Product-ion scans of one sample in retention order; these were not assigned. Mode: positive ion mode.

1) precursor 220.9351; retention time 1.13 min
|MZ|Abund|
|:-:|:-:|
|90.977|625|
|91.054|307|
|119.049|872|
|135.046|221|
|163.039|510|
|163.077|91|
|174.987|77|
|178.123|999|
|199.999|44|

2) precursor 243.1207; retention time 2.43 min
|MZ|Abund|
|:-:|:-:|
|81.070|17|
|105.035|89|
|123.118|24|
|162.009|43|
|171.128|23|
|179.003|32|
|182.911|23|
|197.015|452|
|198.018|32|
|214.107|21|
|215.023|172|
|220.910|27|
|220.996|86|
|243.120|999|

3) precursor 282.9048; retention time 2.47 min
|MZ|Abund|
|:-:|:-:|
|84.961|64|
|89.060|57|
|129.021|59|
|197.012|999|
|215.026|281|
|220.031|186|
|232.931|67|
|260.937|62|

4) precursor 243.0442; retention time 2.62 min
|MZ|Abund|
|:-:|:-:|
|105.034|130|
|162.009|44|
|179.003|157|
|183.126|34|
|192.876|34|
|197.012|999|
|198.017|43|
|215.023|460|
|216.028|38|
|220.031|47|
|220.909|43|
|220.995|77|

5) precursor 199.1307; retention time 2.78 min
|MZ|Abund|
|:-:|:-:|
|88.969|211|
|90.948|85|
|100.077|191|
|106.992|108|
|107.951|95|
|114.973|78|
|125.003|327|
|125.961|161|
|128.951|999|
|131.974|172|
|135.945|337|
|146.961|760|
|153.956|258|
|158.003|116|
|158.961|337|
|176.013|80|
|176.974|88|
|199.130|590|

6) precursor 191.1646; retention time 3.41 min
|MZ|Abund|
|:-:|:-:|
|100.025|78|
|105.071|191|
|105.963|652|
|107.960|489|
|110.009|58|
|116.966|391|
|128.019|870|
|133.066|868|
|139.984|761|
|140.032|173|
|146.030|97|
|149.954|82|
|151.951|82|
|165.064|825|
|167.980|999|
|168.026|70|
|169.962|88|
|169.975|65|

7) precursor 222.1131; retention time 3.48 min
|MZ|Abund|
|:-:|:-:|
|91.056|196|
|113.965|499|
|119.051|552|
|131.976|278|
|135.046|154|
|141.961|479|
|155.977|453|
|156.985|173|
|159.972|529|
|163.042|347|
|163.078|123|
|165.055|169|
|176.984|215|
|177.960|316|
|178.126|450|
|200.000|170|
|200.976|438|
|222.117|999|

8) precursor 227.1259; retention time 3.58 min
|MZ|Abund|
|:-:|:-:|
|84.960|215|
|90.977|617|
|109.103|31|
|119.976|26|
|123.118|28|
|123.946|27|
|128.952|42|
|143.998|51|
|158.965|42|
|162.010|132|
|163.004|86|
|163.940|210|
|163.967|46|
|170.083|130|
|177.020|29|
|181.953|127|
|186.959|79|
|227.125|999|

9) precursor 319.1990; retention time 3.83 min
|MZ|Abund|
|:-:|:-:|
|76.973|45|
|80.948|104|
|119.969|52|
|202.111|64|
|224.943|67|
|257.111|240|
|275.120|55|
|319.199|999|

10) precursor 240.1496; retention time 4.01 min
|MZ|Abund|
|:-:|:-:|
|95.086|32|
|178.123|268|
|179.126|999|
|180.129|199|
|240.149|371|

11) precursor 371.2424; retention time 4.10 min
|MZ|Abund|
|:-:|:-:|
|90.977|43|
|124.087|198|
|124.119|19|
|125.092|35|
|254.179|23|
|281.071|26|
|309.066|26|
|327.080|29|
|329.200|96|
|371.241|999|

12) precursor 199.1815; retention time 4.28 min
|MZ|Abund|
|:-:|:-:|
|88.969|203|
|90.949|91|
|100.076|407|
|107.952|106|
|114.056|80|
|114.973|104|
|125.003|154|
|125.963|131|
|128.951|999|
|131.975|266|
|135.946|352|
|146.962|740|
|149.987|134|
|153.956|240|
|158.962|302|
|159.971|94|
|176.975|161|
|199.181|475|

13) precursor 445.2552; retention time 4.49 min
|MZ|Abund|
|:-:|:-:|
|105.070|389|
|133.065|160|
|143.087|38|
|161.134|54|
|188.143|999|
|189.147|172|
|368.207|95|

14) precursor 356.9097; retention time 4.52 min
|MZ|Abund|
|:-:|:-:|
|80.949|47|
|90.977|999|
|220.935|732|
|288.922|307|

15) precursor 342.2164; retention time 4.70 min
|MZ|Abund|
|:-:|:-:|
|89.060|58|
|95.017|127|
|115.859|35|
|132.046|37|
|133.087|52|
|258.159|40|
|306.831|33|
|342.215|999|

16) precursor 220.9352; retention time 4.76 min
|MZ|Abund|
|:-:|:-:|
|90.977|999|
|91.055|85|
|119.049|308|
|135.045|49|
|163.039|225|
|163.077|44|
|178.123|302|

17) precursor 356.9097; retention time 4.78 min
|MZ|Abund|
|:-:|:-:|
|80.949|47|
|90.977|999|
|104.916|33|
|113.026|34|
|124.088|56|
|202.026|32|
|220.935|915|
|288.922|329|
|335.928|37|

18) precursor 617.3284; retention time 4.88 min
|MZ|Abund|
|:-:|:-:|
|103.113|36|
|121.939|36|
|129.071|57|
|143.087|61|
|157.101|310|
|158.111|172|
|213.164|44|
|240.175|999|
|241.182|178|
|242.048|39|
|262.285|53|
|300.202|60|
|319.222|40|
|383.711|45|
|465.028|43|

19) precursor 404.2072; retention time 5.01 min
|MZ|Abund|
|:-:|:-:|
|148.958|51|
|249.737|49|
|328.931|57|
|335.153|999|
|336.161|197|
|353.170|310|
|363.153|55|

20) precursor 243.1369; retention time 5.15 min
|MZ|Abund|
|:-:|:-:|
|81.071|79|
|90.977|88|
|95.086|82|
|107.967|610|
|162.907|999|
|184.889|766|
|185.892|102|
|204.142|83|
|212.779|84|
|215.169|92|
|226.181|122|
|243.140|811|

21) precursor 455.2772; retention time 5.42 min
|MZ|Abund|
|:-:|:-:|
|81.071|11|
|93.071|9|
|184.889|195|
|211.062|11|
|252.876|117|
|320.867|11|
|408.342|10|
|455.277|999|

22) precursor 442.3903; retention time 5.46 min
|MZ|Abund|
|:-:|:-:|
|81.071|17|
|90.978|66|
|129.989|23|
|178.947|33|
|184.209|76|
|194.121|274|
|212.130|31|
|237.114|24|
|250.972|20|
|254.141|17|
|256.231|165|
|257.233|23|
|279.160|55|
|302.235|21|
|370.369|233|
|371.378|85|
|376.247|23|
|442.389|999|

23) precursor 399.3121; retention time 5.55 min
|MZ|Abund|
|:-:|:-:|
|105.071|17|
|111.045|7|
|129.055|12|
|147.067|6|
|184.891|16|
|399.315|999|

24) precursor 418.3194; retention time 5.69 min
|MZ|Abund|
|:-:|:-:|
|123.081|154|
|137.060|52|
|141.091|81|
|151.075|192|
|155.070|109|
|169.050|45|
|169.086|462|
|170.090|50|
|171.138|74|
|173.081|49|
|183.065|146|
|187.096|57|
|197.081|999|
|198.084|124|
|215.091|104|
|271.154|188|
|306.167|89|
|327.216|157|

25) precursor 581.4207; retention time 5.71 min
|MZ|Abund|
|:-:|:-:|
|205.170|340|
|223.145|344|
|251.139|219|
|269.149|246|
|271.181|201|
|282.279|438|
|289.191|336|
|307.201|383|
|317.186|635|
|318.189|269|
|325.212|460|
|335.196|999|
|336.200|353|
|367.223|300|
|409.270|280|
|521.396|795|
|522.398|307|
|581.416|167|

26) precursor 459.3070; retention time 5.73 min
|MZ|Abund|
|:-:|:-:|
|107.087|14|
|119.086|183|
|120.090|13|
|135.080|43|
|459.308|999|

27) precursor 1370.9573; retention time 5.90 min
|MZ|Abund|
|:-:|:-:|
|327.077|54|
|383.141|203|
|384.145|46|
|439.203|558|
|440.207|169|
|495.163|31|
|495.266|999|
|496.269|330|
|497.276|39|
|551.328|435|
|552.331|160|
|607.391|382|
|608.395|157|
|663.454|571|
|664.458|267|
|665.460|61|
|708.512|48|

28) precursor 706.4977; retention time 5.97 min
|MZ|Abund|
|:-:|:-:|
|102.068|100|
|117.091|108|
|124.081|71|
|327.078|126|
|383.141|289|
|384.145|61|
|439.203|591|
|440.206|139|
|495.266|999|
|496.270|261|
|551.329|576|
|552.332|195|
|576.508|67|
|577.517|96|
|607.391|606|
|608.395|222|
|663.454|437|
|664.459|144|

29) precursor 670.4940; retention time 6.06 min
|MZ|Abund|
|:-:|:-:|
|117.092|109|
|119.087|86|
|182.081|178|
|202.125|125|
|220.134|153|
|228.090|89|
|230.121|96|
|237.076|331|
|248.128|184|
|255.091|119|
|266.143|213|
|284.154|113|
|294.133|999|
|295.137|357|
|312.143|423|
|313.147|143|
|447.355|103|
|610.480|125|

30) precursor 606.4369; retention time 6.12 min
|MZ|Abund|
|:-:|:-:|
|172.114|90|
|189.128|185|
|190.125|119|
|216.141|102|
|217.122|436|
|235.133|248|
|258.149|757|
|259.152|162|
|276.159|999|
|277.163|236|
|304.158|105|
|322.165|459|
|335.275|93|
|336.181|338|
|364.177|154|
|434.290|679|
|435.294|202|
|606.436|464|

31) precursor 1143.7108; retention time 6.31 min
|MZ|Abund|
|:-:|:-:|
|129.989|78|
|130.910|50|
|163.113|119|
|219.175|999|
|220.180|158|
|357.295|54|
|370.664|50|
|474.344|48|
|1143.714|549|

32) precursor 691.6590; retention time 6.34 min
|MZ|Abund|
|:-:|:-:|
|80.055|10|
|87.045|10|
|89.061|9|
|102.068|15|
|117.091|22|
|124.081|13|
|133.088|7|
|146.096|9|
|168.109|9|
|175.135|7|
|190.123|9|
|397.390|9|
|691.658|999|

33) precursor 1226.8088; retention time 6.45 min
|MZ|Abund|
|:-:|:-:|
|203.107|160|
|219.175|87|
|259.169|999|
|260.172|170|

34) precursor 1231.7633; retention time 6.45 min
|MZ|Abund|
|:-:|:-:|
|219.175|999|
|220.181|147|
|259.170|75|
|301.183|179|
|369.203|438|
|370.211|53|
|413.238|218|
|427.251|125|
|589.354|57|
|631.403|60|
|703.429|62|
|937.585|64|
|938.585|59|
|994.627|77|
|1157.707|76|
|1198.767|355|
|1199.777|410|
|1231.780|159|

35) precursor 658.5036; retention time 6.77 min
|MZ|Abund|
|:-:|:-:|
|80.055|24|
|89.060|33|
|102.069|27|
|117.092|26|
|124.081|39|
|133.088|18|
|153.093|19|
|168.109|20|
|227.092|76|
|297.211|20|
|322.131|27|
|416.242|18|
|434.252|80|
|435.262|29|
|546.376|203|
|547.382|80|
|548.383|11|
|658.502|999|

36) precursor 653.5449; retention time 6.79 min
|MZ|Abund|
|:-:|:-:|
|107.049|70|
|121.065|36|
|150.091|55|
|163.112|132|
|165.128|76|
|168.102|50|
|190.123|246|
|192.138|406|
|193.142|62|
|218.118|91|
|236.128|169|
|264.123|999|
|265.126|160|
|282.133|841|
|283.137|137|
|447.348|47|

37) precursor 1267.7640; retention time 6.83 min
|MZ|Abund|
|:-:|:-:|
|203.145|53|
|219.175|999|
|220.181|122|
|1199.774|412|
|1200.775|414|
|1201.790|85|

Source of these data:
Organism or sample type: Zea mays with Bacillus subtilis
Mass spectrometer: Q-Exactive
Preparation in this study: Plant tissue dissected and extracted with methanol; untargeted LC-MS/MS on a Q-Exactive.
Run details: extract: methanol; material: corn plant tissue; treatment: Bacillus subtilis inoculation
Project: Corn-Bacillus Interaction V
MassIVE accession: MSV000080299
